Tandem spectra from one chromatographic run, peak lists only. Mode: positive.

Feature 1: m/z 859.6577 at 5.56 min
104.1128   1 | 184.0731   11
207.9976   2 | 457.1984   1
519.4879   1 | 531.4807   1
533.4913   2 | 533.5193   1
547.5224   1 | 601.5305   9
674.4979   1 | 674.5259   4
714.5109   1 | 719.5428   1
727.5767   1 | 727.6092   1
741.5331   1 | 761.6249   1
799.4497   2 | 799.4808   1
841.6270   1 | 842.4523   2
856.8979   1 | 859.6617   100

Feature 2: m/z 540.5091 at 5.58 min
59.0630   41 | 133.0870   3
327.1990   18 | 397.3790   8
397.3970   8 | 464.4556   11
482.4424   3 | 505.3512   6
505.3782   3 | 505.4559   11
540.5131   100

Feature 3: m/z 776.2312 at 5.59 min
73.0490   1 | 147.0658   1
149.0448   1 | 207.0321   1
221.0800   1 | 223.0634   6
266.9993   5 | 268.9807   1
281.0489   17 | 285.0117   3
297.0828   7 | 299.0598   4
315.0928   1 | 324.9894   1
326.9628   1 | 341.0184   14
355.0690   46 | 359.0271   3
371.1006   45 | 389.1141   3
415.0377   4 | 429.0878   23
445.1194   24 | 503.1048   16
519.1347   5 | 593.1563   1
725.1335   1 | 725.1746   1
741.1951   16 | 776.2276   100

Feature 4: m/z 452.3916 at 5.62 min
59.0624   14 | 89.0628   5
133.0846   4 | 195.0290   20
239.1451   25 | 239.1571   22
452.3905   100

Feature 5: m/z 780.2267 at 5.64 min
184.0725   95 | 225.0525   3
268.9881   3 | 283.0492   8
284.0441   9 | 297.0920   3
342.0116   5 | 343.0193   7
344.0132   5 | 355.0775   9
356.0645   7 | 356.0805   5
357.0704   11 | 358.0646   9
359.0607   9 | 359.0705   4
372.1053   8 | 373.0962   15
374.0997   3 | 375.1033   13
431.0912   8 | 447.1223   10
448.1118   3 | 449.1110   3
505.0955   6 | 506.0947   11
520.1494   3 | 745.1797   4
778.0897   2 | 780.2294   100

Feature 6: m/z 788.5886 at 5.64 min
184.0723   7 | 601.5165   12
602.5200   17 | 603.5222   100
647.4964   2 | 730.5339   54
770.5467   2

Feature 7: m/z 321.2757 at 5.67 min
116.9647   2 | 200.9691   9
239.0011   6 | 261.0312   1
304.1623   2 | 321.2731   100

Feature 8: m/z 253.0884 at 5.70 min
59.0633   40 | 88.9374   2
114.9522   3 | 116.9684   66
134.9785   7 | 152.9881   3
195.0355   100 | 253.0886   11

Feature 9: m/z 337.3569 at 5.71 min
59.0626   39 | 59.0832   8
143.1121   9 | 201.0500   4
216.9471   51 | 235.0488   16
279.0930   100 | 320.2913   5
337.3594   69

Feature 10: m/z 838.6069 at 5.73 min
184.0738   8 | 653.5320   9
695.5034   6 | 696.5009   11
697.5048   100 | 780.5488   56

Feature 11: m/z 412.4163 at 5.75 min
72.0918   4 | 100.1106   1
123.1143   1 | 156.1422   2
212.2377   24 | 217.0157   9
218.0197   6 | 218.0334   1
227.2026   14 | 230.2485   7
232.9870   1 | 274.9408   2
293.0076   3 | 324.3256   17
338.3392   1 | 341.3442   1
375.8038   1 | 395.3887   8
395.4051   3 | 412.4196   100

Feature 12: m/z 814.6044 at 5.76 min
184.0729   13 | 629.5391   4
631.4649   3 | 755.4625   3
756.5515   100 | 814.5959   18

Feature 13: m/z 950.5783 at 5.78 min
184.0723   10 | 756.5484   100
950.5811   26

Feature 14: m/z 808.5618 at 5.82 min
184.0731   15 | 185.0748   3
186.0803   1 | 207.9998   1
264.2673   1 | 543.4921   2
550.3422   1 | 621.4303   1
623.5000   4 | 650.4142   1
666.4797   1 | 667.4931   4
710.5861   4 | 725.5426   1
726.5565   12 | 728.6164   1
750.5731   5 | 806.0221   1
808.5683   100

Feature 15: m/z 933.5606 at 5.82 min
195.0359   3 | 371.0511   8
389.0647   9 | 545.5024   100
739.5290   28 | 933.5571   12

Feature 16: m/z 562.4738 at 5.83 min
83.0836   4 | 219.1729   2
267.2688   18 | 267.2937   5
398.3921   2 | 433.3306   100
489.3941   40 | 545.4496   18
560.6904   10 | 562.4806   46

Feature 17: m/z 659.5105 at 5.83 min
59.0656   10 | 394.3766   12
471.3960   100 | 496.4457   4
583.4447   31 | 601.4708   29
659.5077   100

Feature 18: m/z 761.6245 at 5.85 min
184.0737   30 | 703.5741   100
761.6261   12

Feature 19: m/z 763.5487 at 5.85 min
184.0730   22 | 185.0767   5
186.0787   2 | 577.5190   10
578.5204   80 | 622.4818   5
622.5089   2 | 622.5494   3
666.4637   2 | 703.5590   3
704.5762   23 | 705.5793   100
725.5593   4 | 733.5367   3

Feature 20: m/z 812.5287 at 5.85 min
385.2719   4 | 553.5229   3
627.5373   37 | 629.5278   2
671.5020   80 | 812.5252   100

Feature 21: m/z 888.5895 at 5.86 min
184.0735   5 | 307.3025   2
611.5357   100 | 677.5642   4
703.5566   18 | 712.5455   2
726.5527   4 | 729.5229   2
828.4639   5 | 828.5425   2
830.5684   51 | 871.3729   6
871.4128   6 | 871.5692   26
871.6005   3 | 888.5994   17

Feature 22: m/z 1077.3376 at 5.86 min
184.0730   7 | 450.3055   2
479.3322   3 | 542.4914   10
666.4772   12 | 667.4881   16
704.5774   7 | 706.5378   39
707.5301   8 | 707.5552   8
708.5410   10 | 724.0175   5
724.5398   3 | 725.5570   100
726.5661   46 | 817.5518   3

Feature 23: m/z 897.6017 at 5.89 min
184.0735   19 | 703.5693   100
897.5964   20

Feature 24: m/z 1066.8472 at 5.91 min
184.0718   21 | 195.0393   10
685.5439   7 | 703.5618   60
703.5796   68 | 704.5784   71
706.5329   100 | 706.5723   14
707.5360   64 | 707.5679   7
709.5571   4 | 713.5402   30
725.5428   8 | 726.5524   4
728.4897   28 | 728.5472   19
729.5017   19 | 729.5589   8
920.4698   15 | 980.5207   4
1066.8331   14

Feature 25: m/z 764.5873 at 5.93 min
184.0739   17 | 577.5188   3
578.5217   5 | 579.5261   20
623.5019   12 | 706.5378   100

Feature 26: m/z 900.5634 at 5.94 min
184.0734   12 | 706.5369   100
869.3712   5 | 900.5638   26

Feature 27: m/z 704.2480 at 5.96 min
124.9990   3 | 184.0732   100

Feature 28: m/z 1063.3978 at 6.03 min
195.0364   29 | 891.3433   20
891.3754   4 | 1063.4000   100

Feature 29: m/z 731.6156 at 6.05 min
125.0012   2 | 184.0729   100
185.0759   29 | 186.0773   10
713.5795   3

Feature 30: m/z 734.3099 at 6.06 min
124.9996   4 | 184.0739   100
185.0760   20 | 186.0787   2

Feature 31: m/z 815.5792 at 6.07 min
184.0733   8 | 341.3056   3
342.3089   4 | 343.3112   4
388.2874   2 | 627.5380   2
628.5394   26 | 629.5428   26
630.5427   100 | 673.5121   4
674.5209   50 | 755.5403   5
757.5602   2 | 806.5696   15
807.5768   9

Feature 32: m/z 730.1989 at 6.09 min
86.0977   2 | 124.9991   3
184.0736   100 | 711.5839   3

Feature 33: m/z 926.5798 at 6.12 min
184.0728   10 | 732.5506   100
926.5802   25

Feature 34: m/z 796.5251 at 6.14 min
86.0979   1 | 105.0715   1
184.0734   6 | 185.0756   4
262.0519   5 | 262.2586   2
314.2946   1 | 361.2745   8
361.2859   7 | 385.2689   7
436.2616   8 | 476.3142   1
478.3184   1 | 510.3008   1
544.5096   3 | 579.5291   3
591.5055   1 | 606.5151   1
611.5445   1 | 613.4568   3
651.5121   1 | 653.5310   1
655.5162   4 | 655.5577   12
732.5433   3 | 737.4366   13
737.4648   6 | 737.5040   2
779.5687   2 | 779.6003   2
796.5306   100

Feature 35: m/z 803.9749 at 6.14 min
86.0599   4 | 135.1174   5
184.0741   100 | 381.2351   4
400.2403   4 | 521.3221   7
522.3118   7 | 603.5315   60
603.5592   3 | 604.5427   96
605.6108   18 | 622.6088   3
623.6164   8 | 641.6291   24
662.5256   3 | 682.5674   8
688.6185   6 | 743.5298   20
743.5683   3 | 745.5188   12
745.5417   27 | 745.5689   26
758.5499   6 | 758.5888   15
782.5615   41 | 783.5632   39
783.5884   16 | 784.5872   12
785.5856   3

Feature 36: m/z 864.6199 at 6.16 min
184.0732   11 | 679.5634   36
723.5290   6 | 806.5660   100

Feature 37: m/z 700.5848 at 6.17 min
252.2685   3 | 264.2684   43
282.2776   5 | 490.4964   3
502.4961   15 | 504.5133   2
520.5074   48 | 538.5184   6
682.5612   100 | 683.4766   2

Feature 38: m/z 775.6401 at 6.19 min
184.0726   24 | 717.5854   100
758.5586   5 | 775.6376   12

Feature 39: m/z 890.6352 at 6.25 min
184.0744   10 | 705.5803   71
832.5830   100

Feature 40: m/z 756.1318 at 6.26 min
184.0748   100 | 185.0741   6
311.2648   13 | 369.3881   4
388.2606   5 | 422.4078   7
550.5060   11 | 560.5222   16
561.5323   79 | 562.5433   8
572.4697   11 | 694.5021   3
694.5245   3 | 696.4687   18
721.4501   6 | 731.6165   3
734.5626   25 | 735.5702   33
753.5779   22

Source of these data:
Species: Mus musculus
Sample: health: diabetic; material: Sciatic Nerve; method: positive ion mode; genotype: db/db diabetic
Project: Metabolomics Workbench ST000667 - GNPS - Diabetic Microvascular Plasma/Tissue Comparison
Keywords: Metabolomics Workbench, ST000667, MS analysis
MassIVE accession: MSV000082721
